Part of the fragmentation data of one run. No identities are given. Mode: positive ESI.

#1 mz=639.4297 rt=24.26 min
strong (>30%): 100.1121 583.2470
medium (5-30%): 101.1153 184.0730 195.0357 301.2105 526.1899 527.1833 582.2425
weak (<5%): 311.2924

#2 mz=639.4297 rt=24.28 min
strong (>30%): 582.3285 583.2505
medium (5-30%): 454.4468 576.5283 581.3672 584.2610 593.5436 594.5028 621.4462 622.4128

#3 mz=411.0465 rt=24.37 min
strong (>30%): 217.0176
weak (<5%): 327.0785

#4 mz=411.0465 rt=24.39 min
strong (>30%): 216.9570
medium (5-30%): 393.2016

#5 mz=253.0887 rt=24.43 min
strong (>30%): 195.0886 210.9659 235.2418
medium (5-30%): 169.1102 175.1000 177.2003 193.0751 197.2412 207.2251 217.2135

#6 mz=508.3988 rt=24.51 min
strong (>30%): 307.1440 445.2427 463.3734
medium (5-30%): 490.3265
weak (<5%): 167.0121 289.1112 462.4270 491.4326

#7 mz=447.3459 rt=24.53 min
strong (>30%): 141.0726 289.0868 429.3177 431.0229
medium (5-30%): 149.0644 307.0930 343.0193 384.3244
weak (<5%): 387.2619 402.6897

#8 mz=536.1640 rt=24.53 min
strong (>30%): 149.0447 281.0509 299.0614 344.9759
medium (5-30%): 167.0552 221.0839 326.9651 341.0176 359.0280 415.0359

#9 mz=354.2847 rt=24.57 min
strong (>30%): 103.0316 175.0789 337.2186
medium (5-30%): 266.9900 336.2128
weak (<5%): 295.2324 309.1836 313.2415

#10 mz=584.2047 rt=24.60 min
strong (>30%): 371.0353 372.0574 373.0437
medium (5-30%): 521.2470 539.3815
weak (<5%): 223.0575 311.2476 357.0305 538.3776 567.5227

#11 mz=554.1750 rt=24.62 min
strong (>30%): 491.4400 509.4455 536.4834 537.4220
medium (5-30%): 371.1171 413.3329 473.4923 508.5231 510.4029 535.4526

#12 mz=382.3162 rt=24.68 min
strong (>30%): 103.0188 175.1068 364.2854
medium (5-30%): 322.2211 337.2688 346.2664 382.3174
weak (<5%): 298.2458 347.2695 365.3069

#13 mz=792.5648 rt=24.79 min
strong (>30%): 607.5756
medium (5-30%): 605.5759 606.6267 651.5452 774.6420
weak (<5%): 733.7103 747.5095 761.6010 775.5631 783.7806

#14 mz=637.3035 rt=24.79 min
strong (>30%): 525.1791 581.2421
medium (5-30%): 184.0731 337.0235 393.0862 469.1172 637.3040
weak (<5%): 100.1123 147.1167

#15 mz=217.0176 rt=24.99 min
strong (>30%): 155.1374 157.0652 173.1322 175.1311 175.9399 199.1481
medium (5-30%): 129.0644 143.1321 158.0675 200.1201

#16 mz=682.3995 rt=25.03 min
strong (>30%): 353.1874 581.2804 637.3413
medium (5-30%): 525.2169
weak (<5%): 165.0310 297.1250

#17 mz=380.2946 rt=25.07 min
strong (>30%): 268.1279 324.2463 339.1548 380.2902
medium (5-30%): 269.0178 321.2683 325.3133 335.1637 362.3156 363.2947

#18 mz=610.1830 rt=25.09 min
strong (>30%): 149.0446 221.0838 281.0507 285.0093 299.0614 355.0692
medium (5-30%): 239.0944 266.9985 344.9755 400.9839

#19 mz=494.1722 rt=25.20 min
strong (>30%): 449.3348 476.3277
medium (5-30%): 307.2799 431.2783 448.3804 458.4999 475.3919 477.1934
weak (<5%): 434.4450 450.4084

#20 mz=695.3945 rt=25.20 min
strong (>30%): 581.2783 637.3406
medium (5-30%): 184.0724 307.2615 353.1856 695.3863
weak (<5%): 272.1348 312.6721 374.1938 531.4734

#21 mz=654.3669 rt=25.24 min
strong (>30%): 636.4489 637.3970
medium (5-30%): 398.3574 469.3880 513.4965 573.4973 591.5691 596.5773 598.4006 609.5921

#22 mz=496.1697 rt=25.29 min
strong (>30%): 478.3886
medium (5-30%): 184.1114 355.3123 433.4733 436.3015 447.1478 451.5285 479.3884
weak (<5%): 450.4956 487.9762

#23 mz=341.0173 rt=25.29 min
strong (>30%): 324.9865 341.0178
weak (<5%): 91.0575

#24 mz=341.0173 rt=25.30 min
strong (>30%): 324.9269
medium (5-30%): 186.9642 267.1464 281.1732 285.0143 322.2848 323.1809 325.9053
weak (<5%): 295.0258 299.1636

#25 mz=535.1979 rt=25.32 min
strong (>30%): 341.1154 517.4128
medium (5-30%): 405.4225 472.4695 475.5793 476.7471 477.4860 499.4386 516.6149 518.2768

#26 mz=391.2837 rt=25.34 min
strong (>30%): 113.0723 148.9536 279.0733
medium (5-30%): 166.9357 261.0545 373.2982
weak (<5%): 335.0276 346.1841 391.2832

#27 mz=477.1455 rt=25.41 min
strong (>30%): 460.2491
medium (5-30%): 369.1836 370.1800 444.1671 458.7163
weak (<5%): 181.1796 221.1383 222.0147 417.2703 461.1832

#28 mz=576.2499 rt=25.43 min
strong (>30%): 445.1727 513.3527 518.2072 531.3566 557.7515 558.4937 559.3715
medium (5-30%): 477.4436 495.4301 541.4125

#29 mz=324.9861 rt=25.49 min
strong (>30%): 289.2898 307.2711
medium (5-30%): 179.0351 265.2059 267.1384 271.3149 279.1875 283.2247 306.3082 308.1815

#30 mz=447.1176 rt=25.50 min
strong (>30%): 149.0448 343.0150 361.0254
medium (5-30%): 151.0415 259.0133 326.9841 341.0185 342.0167 359.0275 360.0297

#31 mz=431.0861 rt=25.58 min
strong (>30%): 341.9822 342.9749
medium (5-30%): 311.2570 340.9838
weak (<5%): 318.8668 320.8765 360.9261

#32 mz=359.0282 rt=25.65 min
strong (>30%): 314.1878 341.2459
medium (5-30%): 211.0696 261.2213 269.1823 296.2129 299.0816 301.2060 313.1605 342.2574

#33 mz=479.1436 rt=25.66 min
strong (>30%): 423.2567 461.2706 462.1792
medium (5-30%): 372.1923 416.3169 419.2126 421.2293 433.3940 434.3520 443.4066

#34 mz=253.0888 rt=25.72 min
strong (>30%): 194.9673 210.9723 235.1177
medium (5-30%): 111.1387 137.1259 151.0621 193.0510 197.1546 217.1537 236.0379

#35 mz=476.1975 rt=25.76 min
strong (>30%): 369.1412 459.1827
medium (5-30%): 221.0487 371.0601 443.2627 458.4889
weak (<5%): 295.1046 413.3137

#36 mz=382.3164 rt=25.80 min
strong (>30%): 103.0302 175.0495 364.3036
medium (5-30%): 337.2893 347.3376 365.2422
weak (<5%): 322.1970 336.2910 341.2221 346.2341

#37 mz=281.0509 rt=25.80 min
strong (>30%): 281.0511
medium (5-30%): 265.0194
weak (<5%): 104.9922 109.1011 179.0927 221.1397 254.9630 266.9985

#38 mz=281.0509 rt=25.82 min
strong (>30%): 245.2776 263.2514
medium (5-30%): 123.1138 155.1907 183.1826 207.2308 221.2288 235.2255 253.1660 264.2380

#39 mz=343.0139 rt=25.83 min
strong (>30%): 283.2628 326.9838 343.0158
medium (5-30%): 284.2657
weak (<5%): 95.0861 255.1188 325.9891

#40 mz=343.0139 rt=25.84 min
strong (>30%): 283.2236 284.2806 325.1925
medium (5-30%): 231.1497 240.2218 243.0749 297.3108 298.2660 326.2520 326.9272

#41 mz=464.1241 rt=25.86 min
strong (>30%): 100.1122 109.1018 171.1359 292.2992 303.9766 324.9788 342.7374 359.2760 384.4668 426.7491

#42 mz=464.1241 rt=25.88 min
strong (>30%): 419.2318 446.4530 447.1806
medium (5-30%): 401.2158 404.4279 407.0948 445.3346
weak (<5%): 123.0203 334.2657 408.2781

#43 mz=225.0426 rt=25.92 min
strong (>30%): 183.0476 189.1776 207.1843 208.9756
medium (5-30%): 123.1043 137.0467 151.1179 165.1543 169.0636 179.1676

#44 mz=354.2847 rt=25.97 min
strong (>30%): 103.0197 175.0483 337.2151
medium (5-30%): 266.9790 336.4144
weak (<5%): 309.3040

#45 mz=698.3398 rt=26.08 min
strong (>30%): 409.0627 541.1559 597.2192
medium (5-30%): 99.0264 184.0736 255.0241 329.0970 353.0015 485.0940 653.2816

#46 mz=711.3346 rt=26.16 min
strong (>30%): 653.3805
medium (5-30%): 369.2472 613.4127 652.7109 654.0369 693.4315 694.4343
weak (<5%): 526.4589 648.5771 651.3069

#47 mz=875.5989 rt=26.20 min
strong (>30%): 690.7367 817.5469 857.6737
medium (5-30%): 591.3818 761.4396 788.5255 816.7762 839.6133 856.9998 875.5970

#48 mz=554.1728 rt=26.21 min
strong (>30%): 199.1324 311.2939
weak (<5%): 100.1114

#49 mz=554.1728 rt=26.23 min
strong (>30%): 311.2379
medium (5-30%): 199.0558 473.4887 491.3674 509.4906 535.4291 536.3843 537.3910
weak (<5%): 496.2479 508.4860

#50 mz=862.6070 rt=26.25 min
strong (>30%): 207.9976
medium (5-30%): 120.9661 184.0729 655.5656 677.5447 775.5212
weak (<5%): 110.0216 336.1914 341.3098 491.2606

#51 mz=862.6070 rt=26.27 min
strong (>30%): 817.5023
medium (5-30%): 655.6749 677.5809 761.4672 775.6194 844.6158
weak (<5%): 207.9326 818.5281

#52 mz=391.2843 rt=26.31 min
strong (>30%): 113.0703 148.9508 279.0679
medium (5-30%): 71.1004 166.9805 261.0314 373.2460
weak (<5%): 346.1999

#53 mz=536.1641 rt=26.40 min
strong (>30%): 149.0448 281.0511 299.0617 415.0365
medium (5-30%): 167.0552 221.0842 223.0633 341.0176 344.9760 359.0283

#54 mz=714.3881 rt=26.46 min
strong (>30%): 369.1822 557.2047 613.2673 669.3298
medium (5-30%): 181.0255 184.0729 283.1084 313.1193
weak (<5%): 245.0935 383.1980

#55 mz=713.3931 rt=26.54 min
strong (>30%): 655.3757
medium (5-30%): 370.2001 371.3092 615.5432 653.4846 654.4668 695.6476
weak (<5%): 369.2404 599.1431 668.3922

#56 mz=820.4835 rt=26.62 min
strong (>30%): 184.0730
medium (5-30%): 185.0738 294.3240 465.2380 733.4946 820.4901
weak (<5%): 105.9925 135.0541 194.2333 458.7917

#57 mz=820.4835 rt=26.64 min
strong (>30%): 635.5841 773.5221 789.4681 802.6183
medium (5-30%): 679.5286 733.5731 762.5594 784.6029 788.6901 803.6111

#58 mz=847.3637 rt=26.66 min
strong (>30%): 116.9679 184.0730 195.0355
medium (5-30%): 125.0001 185.0766 209.0517 717.2503
weak (<5%): 618.5861 631.8922 700.7574

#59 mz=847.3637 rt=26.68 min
strong (>30%): 194.9699 653.2809 662.7198 675.4553 829.5685
medium (5-30%): 208.9556 369.1117 674.5338 797.6823 815.6056

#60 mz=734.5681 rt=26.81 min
strong (>30%): 184.0197
medium (5-30%): 184.9898 550.5549 717.5924
weak (<5%): 494.2010 496.3921 605.3774 718.5214

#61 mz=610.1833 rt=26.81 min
strong (>30%): 149.0448 221.0839 281.0509 285.0094 299.0614 355.0694
medium (5-30%): 239.0946 266.9989 400.9841 418.9937

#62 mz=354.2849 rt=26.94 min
strong (>30%): 103.0661 175.0926 337.2531
medium (5-30%): 266.9861
weak (<5%): 309.2271

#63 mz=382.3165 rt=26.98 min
strong (>30%): 103.0453 175.0484 364.2777
medium (5-30%): 337.1251 337.8965 346.3707 347.1863 365.2109
weak (<5%): 322.3143 324.3115

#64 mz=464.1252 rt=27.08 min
strong (>30%): 97.0650 99.0437 100.1122 109.1016 113.0600 273.1181 292.2988 361.0274 445.3690 446.3704

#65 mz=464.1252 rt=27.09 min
strong (>30%): 446.3940 447.1643
medium (5-30%): 401.3087 419.3589 445.4038
weak (<5%): 113.0836 334.2933 403.8055 418.6896 428.3101

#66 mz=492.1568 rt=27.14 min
strong (>30%): 447.2935
medium (5-30%): 429.2780 445.8922 474.4285
weak (<5%): 141.1284 342.0238 448.1419 473.3681 475.2602 483.7107

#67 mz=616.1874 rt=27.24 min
strong (>30%): 342.3122 553.2534 571.4367 598.4911 599.4248 607.2641 608.2422
medium (5-30%): 557.5969 558.4750 581.5449

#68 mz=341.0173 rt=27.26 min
strong (>30%): 281.1719 323.2206 324.7108 325.9176
medium (5-30%): 109.0977 267.1917 285.1610 296.2838 299.3198 322.2699

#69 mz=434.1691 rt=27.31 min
strong (>30%): 237.0610 385.1448 417.0247
weak (<5%): 415.7626

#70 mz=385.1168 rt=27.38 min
strong (>30%): 163.0603
medium (5-30%): 149.0447 167.0551 181.0708 237.0788 281.0509 297.0458 299.0616 324.3259

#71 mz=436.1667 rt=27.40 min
strong (>30%): 100.1121 237.0788 238.0793 239.0756
medium (5-30%): 98.9844 163.0604
weak (<5%): 164.0642 165.0562 326.2506 387.1192

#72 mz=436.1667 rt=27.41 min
strong (>30%): 387.0933 391.2181 418.9061
medium (5-30%): 236.9952 239.0146
weak (<5%): 237.9985 386.1453 417.3450

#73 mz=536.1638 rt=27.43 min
strong (>30%): 149.0447 281.0509 299.0615 415.0362
medium (5-30%): 167.0551 221.0839 223.0633 341.0173 344.9757 359.0279

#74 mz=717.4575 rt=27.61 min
strong (>30%): 184.0730 191.1425
medium (5-30%): 122.1347 152.1819 185.0779 270.7880 354.8140 370.4087 491.4734 587.4979

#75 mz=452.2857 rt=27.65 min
strong (>30%): 407.2093 434.1547
medium (5-30%): 389.3198 392.3154 394.3304 416.2704 435.2746
weak (<5%): 109.1277 393.3511 417.2440

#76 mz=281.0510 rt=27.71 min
strong (>30%): 263.2416
medium (5-30%): 123.1351 193.2057 207.1235 219.1915 223.0814 235.1182 239.1616 245.2166 264.2817

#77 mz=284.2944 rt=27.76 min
strong (>30%): 239.1286 266.1703 267.0370 267.9753
medium (5-30%): 192.9733 224.0202 225.0815 226.0933 228.2460 248.0695

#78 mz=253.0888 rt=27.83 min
strong (>30%): 59.0628 194.9871 210.9981 235.1069
medium (5-30%): 137.1329 175.0740 193.0737 197.1850 207.2223 217.2241

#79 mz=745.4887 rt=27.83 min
strong (>30%): 184.0730 191.1426
medium (5-30%): 135.0805 185.0763 461.2028
weak (<5%): 329.1853 669.4759 696.8417 705.8943 742.8538

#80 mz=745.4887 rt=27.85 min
strong (>30%): 191.0634 410.1670 604.5958 644.4071 700.4469 727.5439
medium (5-30%): 184.1064 532.2875 588.3446 687.6404

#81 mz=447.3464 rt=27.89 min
strong (>30%): 141.0274 289.0754 307.2273 431.0342
medium (5-30%): 148.9651 343.1024 384.2231 387.2102 429.2941
weak (<5%): 431.8831

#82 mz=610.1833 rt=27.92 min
strong (>30%): 355.0696
medium (5-30%): 149.0448 221.0841 239.0946 281.0508 285.0096 299.0616 311.2942 400.9846 415.0362

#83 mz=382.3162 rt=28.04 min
strong (>30%): 103.0295 175.0103
medium (5-30%): 322.2677 326.2285 337.1509 364.2372 365.3201
weak (<5%): 311.3215 324.1530 347.2086

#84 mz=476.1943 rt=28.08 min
strong (>30%): 459.0456
medium (5-30%): 221.0451 369.1194 371.0045 443.2743
weak (<5%): 295.0985 327.0596 413.1662 431.2800 459.7152

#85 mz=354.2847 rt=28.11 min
strong (>30%): 103.0714 175.0549 337.2047
medium (5-30%): 266.9343 309.2331 336.3543

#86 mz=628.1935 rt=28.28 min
strong (>30%): 222.9846 341.2504 371.0532 445.0873 593.0687
medium (5-30%): 206.9363 342.2751 355.0627 610.4926 611.2483

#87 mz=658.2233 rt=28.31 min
strong (>30%): 223.0547 357.0800 371.1164 372.1290 373.1123 447.1136 595.1349
medium (5-30%): 225.0240 355.0862 356.1313

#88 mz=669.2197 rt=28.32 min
strong (>30%): 484.3821 571.5471 609.3363 613.2264 650.5591 651.4135
medium (5-30%): 593.3403 597.9481 599.4621 624.4459

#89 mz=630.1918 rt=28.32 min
strong (>30%): 223.0677 371.0576 372.0413 373.0404 447.1162 595.2064
medium (5-30%): 224.9617 357.0847 446.2221 612.7469

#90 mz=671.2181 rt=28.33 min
strong (>30%): 505.2362 506.0326 551.6989 573.5984 613.5105 626.4926 652.5065 653.4402 654.1218
medium (5-30%): 635.5410

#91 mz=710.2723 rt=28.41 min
strong (>30%): 371.1328 525.4589 593.2876 612.5480 647.6799 665.5737 691.9194 692.5835
medium (5-30%): 488.5688 693.4565

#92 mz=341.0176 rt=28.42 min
strong (>30%): 267.1910 285.2443 323.2092 324.9775
medium (5-30%): 111.1095 123.1227 137.1282 281.1649 299.2143 325.9745

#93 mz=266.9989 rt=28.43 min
strong (>30%): 266.9992
weak (<5%): 250.9679 251.9751

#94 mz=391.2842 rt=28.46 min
strong (>30%): 113.0698 148.8858 279.0643
medium (5-30%): 71.0708 166.9700 260.9398 373.2572
weak (<5%): 233.0501 346.2499 391.2788

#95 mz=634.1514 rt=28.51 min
strong (>30%): 617.4771

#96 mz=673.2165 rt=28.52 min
strong (>30%): 596.1327 613.2003 638.3150 655.4307 656.4508 657.1619
medium (5-30%): 297.1217 484.4705 615.2932 637.4157

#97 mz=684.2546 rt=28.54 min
strong (>30%): 221.0842 341.0178 355.0699 359.0281 429.0883
medium (5-30%): 149.0448 225.0430 239.0947 285.0096 299.0617

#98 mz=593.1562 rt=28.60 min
strong (>30%): 355.1110 574.6933 575.5493
medium (5-30%): 195.0366 313.2756 355.9363 535.4699 557.4849 576.5302 585.1581

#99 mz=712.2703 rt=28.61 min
strong (>30%): 372.0909 595.3280 614.6222 636.2109 649.3531 654.4369 667.4602 694.5900
medium (5-30%): 311.3296 631.4832

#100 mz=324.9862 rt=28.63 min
strong (>30%): 307.1977
medium (5-30%): 237.1160 265.1631 267.1749 279.1528 280.1295 283.2381 289.1917 306.1523 308.2867

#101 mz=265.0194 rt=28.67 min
strong (>30%): 247.1462
medium (5-30%): 137.1765 149.0878 177.1490 207.1287 209.2106 223.1523 229.2528 237.1535 248.1525

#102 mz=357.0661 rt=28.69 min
strong (>30%): 268.9773
medium (5-30%): 115.0162 245.0996 266.9678 268.0598 339.2261 341.0186
weak (<5%): 132.9753 269.8292 287.0333

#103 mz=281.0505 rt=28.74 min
strong (>30%): 263.1850
medium (5-30%): 123.0816 179.2153 221.0431 223.0622 235.2429 237.9937 239.0209 245.1675 264.2947

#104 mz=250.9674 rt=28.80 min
strong (>30%): 233.1660
medium (5-30%): 117.1460 149.1347 174.9788 193.2032 205.2016 207.2072 209.0172 215.2051 223.1765

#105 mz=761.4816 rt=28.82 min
strong (>30%): 183.9604 219.0713 576.4609
medium (5-30%): 184.9377 203.0601 281.9668 632.1555 688.1709 743.5471 744.4192

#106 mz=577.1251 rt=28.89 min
strong (>30%): 221.0097 265.2006 281.0659 355.1144 415.1363 489.1381 558.4781 559.4155
medium (5-30%): 457.2957 560.3539

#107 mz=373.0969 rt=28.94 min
strong (>30%): 287.0064 357.0674
medium (5-30%): 268.9957 270.9757 283.0486 283.2630 285.0093 286.0091 301.0581
weak (<5%): 341.0329

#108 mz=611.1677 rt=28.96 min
strong (>30%): 355.0691 356.0700
medium (5-30%): 149.0445 221.0836 222.0844 282.0520 285.0092 286.0094 299.0617 300.0620

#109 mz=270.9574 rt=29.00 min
strong (>30%): 158.1539
medium (5-30%): 159.1575 240.2309
weak (<5%): 193.0239

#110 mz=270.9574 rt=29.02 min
strong (>30%): 211.2437 253.2609
medium (5-30%): 139.0465 158.1755 225.2777 229.1935 230.1342 235.2939 243.2894 254.2200

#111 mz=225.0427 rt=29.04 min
strong (>30%): 207.0891 208.9909
medium (5-30%): 165.1640 179.1434 183.0266 189.1981 197.1362
weak (<5%): 137.0358 141.0278 208.1217

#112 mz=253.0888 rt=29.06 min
strong (>30%): 195.0627 211.0290 235.0943
medium (5-30%): 151.0066 189.1122 193.0675 197.0678 207.2381 217.1917 235.9316

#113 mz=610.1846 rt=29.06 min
strong (>30%): 285.0097 355.0698
medium (5-30%): 149.0448 221.0842 239.0950 281.0512 299.0618 400.9838 415.0369 418.9953

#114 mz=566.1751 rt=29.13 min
strong (>30%): 521.1089
medium (5-30%): 223.0453 281.1029 297.0332 299.0971 371.0691 461.1591 503.2798 548.5416 549.4283

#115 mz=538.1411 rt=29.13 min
strong (>30%): 149.0447 281.0509 283.0480 299.0615 300.0620 301.0583 346.9730 417.0343
medium (5-30%): 151.0416 282.0513

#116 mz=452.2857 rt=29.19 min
strong (>30%): 407.1807 434.2441 435.2735
medium (5-30%): 389.2625 392.2337
weak (<5%): 151.0705 279.1778 367.3634 393.1205 394.2997

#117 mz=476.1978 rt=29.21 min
strong (>30%): 459.2114
medium (5-30%): 221.1357 295.1317 369.1134 458.4533
weak (<5%): 413.3938 416.3626 431.2747 443.2873

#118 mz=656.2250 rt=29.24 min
strong (>30%): 355.0167 371.0275 445.0408
medium (5-30%): 207.0317 222.9804 593.0959
weak (<5%): 281.0605 297.1120 389.0016 429.0933

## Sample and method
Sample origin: Mus musculus
MS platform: LTQ Orbitrap Velos Pro
Method: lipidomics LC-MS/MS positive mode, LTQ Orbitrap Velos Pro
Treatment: mock inoculation (PBS)
Time: 7 days
Material: lung
Project: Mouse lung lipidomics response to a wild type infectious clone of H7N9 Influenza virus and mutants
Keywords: omics, lipidomics, H7N9
